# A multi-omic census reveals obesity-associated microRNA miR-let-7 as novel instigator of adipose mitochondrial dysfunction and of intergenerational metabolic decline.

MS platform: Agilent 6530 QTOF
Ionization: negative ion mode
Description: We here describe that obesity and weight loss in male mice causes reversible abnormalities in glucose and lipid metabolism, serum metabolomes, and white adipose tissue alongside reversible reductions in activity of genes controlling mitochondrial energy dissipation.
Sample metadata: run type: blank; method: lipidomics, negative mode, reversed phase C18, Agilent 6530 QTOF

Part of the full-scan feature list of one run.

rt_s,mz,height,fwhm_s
502,649.015,1.2e3,15
503,826.997,1.1e3,31
503,282.254,1.7e3,71
503,353.206,1.6e3,18
503,824.658,1.5e3,10
503,489.284,1.2e3,6
503,307.026,1.2e3,12
503,478.994,1.0e3,9
504,520.911,1.4e3,32
504,179.061,1.4e3,21
504,128.037,9.4e2,27
504,649.007,1.2e3,4
504,744.998,1.1e3,27
505,195.087,1.3e3,8
505,239.001,1.3e3,8
505,746.643,9.4e2,12
505,157.084,9.2e2,6
505,499.172,1.6e3,107
505,526.991,1.3e3,39
505,383.014,9.2e2,5
506,403.009,1.6e3,58
506,291.199,1.4e3,9
506,269.245,1.1e3,3
506,134.049,1.1e3,22
506,292.027,9.9e2,8
506,656.885,9.4e2,3
506,499.038,1.1e3,10
506,678.642,1.0e3,10
506,382.134,9.3e2,5
507,523.009,1.4e3,7
507,794.649,1.1e3,14
507,255.012,9.4e2,9
508,680.653,1.3e3,9
508,740.677,1.4e3,9
509,520.970,1.1e3,5
509,221.000,1.7e3,19
509,280.981,1.7e3,3
509,240.983,1.2e3,8
509,766.691,1.0e3,11
509,203.105,9.3e2,7
510,202.033,1.5e3,4
510,195.994,1.1e3,8
510,499.030,1.1e3,5
510,356.969,1.1e3,25
510,687.004,9.1e2,13
510,102.936,9.9e2,10
510,465.013,9.6e2,30
511,226.983,1.1e3,3
511,202.992,9.1e2,3
511,708.651,1.4e3,12
512,365.032,1.6e3,23
512,567.013,1.3e3,15
512,297.246,1.2e3,14
512,297.085,1.5e3,77
512,269.248,1.2e3,6
512,745.002,1.1e3,17
512,159.114,1.1e3,8
512,240.098,1.0e3,11
513,159.080,1.7e3,10
513,171.102,1.5e3,28
513,383.176,1.1e3,18
513,291.202,1.6e3,12
513,353.205,1.5e3,7
513,483.139,9.8e2,25
513,128.036,9.1e2,9
514,340.125,1.7e3,4
514,337.234,1.4e3,25
514,155.029,1.4e3,6
514,423.143,1.2e3,4
514,227.204,1.1e3,62
514,311.173,1.1e3,38
514,401.138,1.2e3,39
515,239.002,1.0e3,11
515,221.004,1.6e3,6
515,447.032,1.4e3,28
515,146.972,1.2e3,13
516,1037.002,1.3e3,28
516,202.035,1.0e3,3
516,389.029,9.7e2,7
516,965.998,1.6e3,177
516,792.868,1.5e3,5
516,179.058,1.4e3,5
516,455.104,1.1e3,4
516,656.884,1.0e3,8
517,415.311,1.4e3,7
517,750.697,9.4e2,10
517,203.029,1.5e3,18
517,269.243,1.3e3,4
517,423.135,1.1e3,5
517,180.978,1.1e3,2
517,181.071,1.1e3,13
518,340.128,1.4e3,31
518,383.013,1.0e3,8
518,430.162,9.4e2,6
518,745.003,9.2e2,6
518,157.087,1.2e3,11
519,353.208,1.4e3,11
519,403.122,1.2e3,60
519,1036.991,1.2e3,8
519,299.147,1.2e3,9
519,499.033,1.1e3,19
520,301.011,1.7e3,47
520,792.862,1.5e3,15
520,384.938,1.3e3,11
520,520.966,1.3e3,10
520,423.129,1.2e3,7
520,292.026,1.0e3,10
520,605.005,1.2e3,43
521,96.971,1.2e3,34
521,838.678,1.1e3,7
521,691.001,9.4e2,4
521,611.313,1.4e3,35
521,421.163,1.3e3,3
521,375.177,9.4e2,7
521,282.974,9.2e2,10
522,593.020,1.0e3,26
522,692.655,1.6e3,8
522,226.983,1.1e3,11
522,827.001,1.1e3,20
523,202.034,1.5e3,11
523,396.989,9.5e2,28
523,456.024,9.1e2,11
523,780.706,1.7e3,10
523,489.284,1.3e3,21
524,203.032,1.7e3,2
524,447.027,1.4e3,12
524,478.992,1.1e3,12
524,793.002,9.6e2,15
524,757.669,9.5e2,13
524,808.664,1.6e3,11
524,240.982,1.5e3,27
524,567.009,1.3e3,9
524,182.997,1.0e3,6
524,879.039,9.2e2,12
525,353.204,1.6e3,11
525,179.060,1.5e3,30
525,834.682,1.1e3,9
525,781.711,1.0e3,10
526,755.692,1.5e3,10
526,307.029,1.4e3,22
526,241.220,9.6e2,18
526,139.011,9.6e2,10
527,730.645,1.3e3,10
527,430.157,1.1e3,7
527,303.005,1.1e3,4
528,455.112,1.1e3,5
528,744.997,1.1e3,4
528,466.311,1.0e3,56
528,203.030,1.4e3,4
528,337.233,1.3e3,4
528,142.118,1.0e3,6
528,311.170,9.7e2,4
529,430.159,1.4e3,20
529,195.085,1.4e3,12
529,240.097,1.1e3,3
529,777.008,1.2e3,33
529,182.993,1.1e3,10
529,284.271,1.0e3,23
529,381.228,9.6e2,6
530,226.983,1.3e3,5
530,567.014,1.3e3,10
530,455.099,1.1e3,6
530,833.010,1.1e3,31
530,716.042,1.0e3,40
530,487.307,1.0e3,51
531,299.148,1.3e3,5
531,724.995,9.3e2,16
531,146.974,1.1e3,32
531,744.998,1.1e3,5
531,826.991,1.0e3,15
531,216.937,1.0e3,5
532,269.247,1.2e3,15
532,297.245,1.2e3,3
532,303.001,1.1e3,8
532,253.034,1.7e3,36
532,160.063,1.0e3,20
532,375.183,9.7e2,8
532,520.968,1.5e3,7
532,337.236,1.3e3,6
532,397.228,1.0e3,30
532,274.968,1.0e3,5
533,367.006,1.3e3,5
533,423.134,1.2e3,14
533,663.023,1.0e3,7
533,285.019,9.5e2,4
533,325.191,9.1e2,3
533,269.092,1.7e3,67
533,180.976,1.2e3,25
533,159.113,1.0e3,8
533,379.093,1.0e3,30
534,202.989,1.2e3,32
534,174.005,1.6e3,33
534,489.285,1.3e3,37
534,195.086,1.2e3,2
534,465.016,1.1e3,7
535,157.125,1.4e3,41
536,159.080,1.7e3,6
536,649.012,1.1e3,6
536,226.986,9.2e2,2
537,181.073,1.3e3,10
537,774.673,1.0e3,8
537,852.693,1.4e3,11
537,511.352,1.3e3,50
537,171.100,1.2e3,8
537,303.004,1.0e3,13
538,142.120,1.1e3,3
538,390.007,1.1e3,30
538,307.030,1.3e3,13
538,269.249,1.2e3,6
538,706.674,1.1e3,5
539,269.095,1.5e3,6
539,822.677,1.1e3,9
539,768.707,1.2e3,12
539,226.983,1.2e3,13
539,297.245,1.0e3,7
540,159.078,1.7e3,4
540,353.205,1.4e3,4
540,301.013,1.3e3,11
540,499.036,1.1e3,5
540,602.977,1.1e3,80
540,356.966,1.2e3,4
540,255.013,1.0e3,19
540,382.135,9.1e2,12
541,157.128,1.2e3,3
541,794.721,9.6e2,6
541,299.147,1.3e3,7
541,284.268,1.1e3,13
542,364.980,1.2e3,21
542,455.099,1.1e3,9
542,134.049,1.1e3,41
542,352.216,1.1e3,36
542,684.977,1.0e3,5
542,115.041,9.2e2,8
542,179.058,1.4e3,4
542,687.006,1.1e3,35
543,202.035,1.5e3,9
543,240.100,1.3e3,23
543,353.209,1.6e3,13
544,182.996,1.2e3,9
544,198.978,1.2e3,49
544,367.002,1.7e3,8
544,179.061,1.5e3,12
544,340.127,1.4e3,27
544,716.044,1.0e3,10
545,297.086,1.7e3,59
545,171.102,1.6e3,21
545,195.994,1.0e3,14
545,325.185,9.1e2,20
545,374.026,9.1e2,14
546,365.033,1.8e3,21
546,736.683,1.2e3,8
546,288.018,1.6e3,5
547,195.090,1.2e3,3
547,241.217,1.1e3,9
547,142.119,1.0e3,10
547,239.002,1.4e3,30
547,309.180,1.3e3,3
547,826.992,1.3e3,15
547,716.037,9.3e2,5
547,441.251,9.1e2,8
548,430.163,1.0e3,4
548,203.104,9.4e2,35
548,455.108,1.1e3,5
548,736.994,9.6e2,6
549,353.207,1.4e3,34
549,319.233,1.1e3,55
549,777.016,1.1e3,6
549,605.006,1.4e3,23
549,396.989,9.7e2,22
549,708.680,9.4e2,9
549,955.018,9.2e2,51
550,423.138,1.2e3,15
550,1079.973,1.1e3,14
550,356.966,1.0e3,4
550,157.124,1.1e3,14
551,311.167,9.9e2,6
551,311.171,1.0e3,5
552,520.970,1.5e3,30
552,421.160,1.5e3,34
552,487.307,1.2e3,24
552,282.978,1.0e3,8
552,396.989,9.9e2,21
552,529.642,9.6e2,3
552,219.010,1.5e3,8
552,197.968,1.3e3,5
552,753.717,1.2e3,8
552,226.981,1.1e3,7
552,687.008,9.8e2,3
552,381.233,9.1e2,5
553,179.062,1.6e3,5
553,240.980,1.5e3,7
553,303.004,1.5e3,3
553,195.085,1.3e3,5
553,387.194,1.3e3,6
553,1037.002,1.1e3,36
553,827.002,9.5e2,16
553,367.002,1.5e3,4
553,499.032,1.2e3,16
554,288.017,1.6e3,3
554,605.010,1.4e3,9
554,180.977,1.1e3,8
554,783.725,1.7e3,8
554,219.007,1.4e3,3
554,423.133,1.3e3,4
554,195.994,1.0e3,6
555,581.024,1.2e3,9
555,471.023,1.0e3,22
555,785.697,9.6e2,10
555,363.253,9.1e2,19
555,720.689,1.2e3,7
555,758.677,1.1e3,9
555,809.738,9.2e2,8
556,299.190,9.2e2,4
556,179.059,1.6e3,6
556,447.031,1.6e3,14
557,808.736,1.5e3,8
557,284.270,1.2e3,18
557,375.181,1.2e3,25
557,403.123,1.1e3,11
557,723.705,1.2e3,8
557,202.037,1.2e3,11
557,837.702,1.1e3,10
557,226.987,1.0e3,3
557,383.015,9.2e2,3
558,301.010,1.5e3,26
558,203.031,1.3e3,4
558,1036.995,1.2e3,7
558,171.140,9.6e2,4
558,192.962,1.2e3,21
558,269.246,1.1e3,4
558,157.125,1.0e3,4
558,622.004,9.7e2,10
558,115.041,9.5e2,7
559,423.139,1.1e3,3
559,157.086,1.0e3,18
559,282.975,1.0e3,5
559,182.991,1.2e3,19
559,292.026,9.4e2,5
560,303.002,1.4e3,25
560,274.965,1.1e3,20
560,128.035,9.4e2,15
560,403.127,1.1e3,4
561,731.011,1.3e3,50
561,397.226,9.9e2,3
561,792.027,9.6e2,15
561,195.993,1.0e3,11
561,859.008,9.9e2,41
562,826.998,1.1e3,19
562,202.989,1.1e3,5
562,284.991,1.0e3,3
562,469.205,9.3e2,3
562,389.026,1.1e3,8
562,397.232,9.3e2,3
563,387.189,1.3e3,5
563,226.000,1.0e3,39
563,456.030,9.7e2,3
563,219.011,1.5e3,7
563,879.040,1.4e3,16
563,269.250,1.3e3,8
564,421.161,1.4e3,10
564,226.982,1.2e3,14
564,159.117,1.0e3,5
564,179.061,1.6e3,22
564,146.972,1.2e3,9
564,169.063,9.5e2,8
565,403.121,1.2e3,5
565,390.005,1.1e3,22
565,1037.010,9.9e2,3
565,139.012,9.9e2,6
565,529.023,9.7e2,7
565,383.013,9.5e2,16
565,663.016,9.5e2,28
565,187.099,9.5e2,7
565,297.247,1.2e3,18
565,319.233,1.1e3,34
565,383.171,1.0e3,3
565,374.027,9.6e2,10
566,423.136,1.2e3,12
566,142.120,1.1e3,7
566,160.064,9.4e2,6
566,403.127,1.1e3,4
566,389.024,1.0e3,9
567,221.002,1.7e3,10
567,226.001,1.2e3,4
567,347.152,1.0e3,3
567,356.970,1.3e3,43
567,174.008,1.3e3,4
568,375.184,9.7e2,6
568,782.720,9.4e2,5
568,337.233,1.4e3,38
568,157.125,1.0e3,8
569,367.002,1.6e3,18
569,421.156,1.5e3,3
569,769.008,9.4e2,19
569,401.138,1.4e3,16
569,499.034,1.2e3,16
569,593.021,1.2e3,30
569,797.742,9.7e2,6
570,850.718,1.1e3,5
570,234.979,1.3e3,132
